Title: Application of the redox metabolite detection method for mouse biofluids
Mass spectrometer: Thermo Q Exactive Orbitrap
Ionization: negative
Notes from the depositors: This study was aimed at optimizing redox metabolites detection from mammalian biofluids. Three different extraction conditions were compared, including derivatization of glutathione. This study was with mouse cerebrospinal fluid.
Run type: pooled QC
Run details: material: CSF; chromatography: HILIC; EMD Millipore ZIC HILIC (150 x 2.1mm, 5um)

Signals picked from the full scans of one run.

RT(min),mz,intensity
6.84,124.040,3.0e4
6.84,194.082,2.7e4
6.86,115.004,3.5e5
6.86,289.029,1.5e5
6.86,161.046,4.6e4
6.86,191.011,4.5e4
6.86,134.047,4.2e4
6.86,131.035,3.9e4
6.86,149.010,3.4e4
6.86,245.039,2.8e4
6.86,371.975,2.7e4
6.88,304.068,3.8e4
6.89,333.019,3.2e5
6.89,259.985,1.6e5
6.89,229.987,1.2e5
6.89,151.026,7.2e4
6.89,171.066,5.1e4
6.89,170.028,4.4e4
6.89,350.975,3.2e4
6.89,169.123,3.1e4
6.89,123.902,2.8e4
6.91,215.067,8.2e4
6.91,93.019,2.8e4
6.94,134.047,3.6e4
6.96,76.970,2.8e5
6.96,273.073,3.9e4
6.96,159.066,2.7e4
6.99,138.986,4.2e5
6.99,229.987,3.2e5
6.99,364.991,2.4e5
6.99,416.948,2.0e5
6.99,586.993,1.8e5
6.99,260.993,1.7e5
6.99,124.991,1.4e5
6.99,96.977,1.2e5
6.99,276.988,1.1e5
6.99,350.976,1.1e5
6.99,155.000,1.1e5
6.99,330.047,1.1e5
6.99,362.994,9.0e4
6.99,187.098,8.9e4
6.99,321.985,8.3e4
6.99,275.980,7.5e4
6.99,335.017,7.3e4
6.99,273.977,7.1e4
6.99,275.014,6.7e4
6.99,303.975,6.5e4
6.99,409.043,5.5e4
6.99,531.944,5.5e4
6.99,390.049,4.8e4
6.99,332.063,4.1e4
6.99,228.013,4.0e4
6.99,266.151,4.0e4
6.99,431.095,3.7e4
6.99,173.082,3.6e4
6.99,415.009,3.5e4
6.99,408.059,3.5e4
6.99,365.975,3.4e4
6.99,456.940,3.2e4
6.99,343.968,3.0e4
6.99,153.992,3.0e4
6.99,86.000,2.9e4
6.99,244.046,2.8e4
6.99,348.030,2.7e4
6.99,124.994,2.7e4
7.01,135.030,3.6e5
7.01,226.997,2.1e5
7.01,166.054,2.0e5
7.01,152.996,9.9e4
7.01,93.019,4.1e4
7.01,173.057,3.0e4
7.01,459.906,2.9e4
7.01,223.134,2.7e4
7.04,188.939,6.7e4
7.04,194.082,2.7e4
7.06,115.076,3.4e5
7.06,122.086,2.2e5
7.06,192.973,4.5e4
7.09,135.045,5.0e4
7.09,105.056,2.8e4
7.11,135.030,2.9e5
7.11,116.072,1.2e5
7.11,162.960,4.0e4
7.11,212.018,3.0e4
7.11,134.047,3.0e4
7.11,155.071,2.9e4
7.11,335.017,2.8e4
7.11,121.041,2.7e4
7.14,254.015,3.3e5
7.14,122.968,6.6e4
7.14,236.005,6.4e4
7.14,140.978,6.3e4
7.14,228.993,6.2e4
7.14,206.950,4.0e4
7.14,133.066,2.9e4
7.14,204.913,2.9e4
7.16,121.030,3.0e5
7.16,228.932,5.3e4
7.16,156.943,5.1e4
7.16,102.056,4.4e4
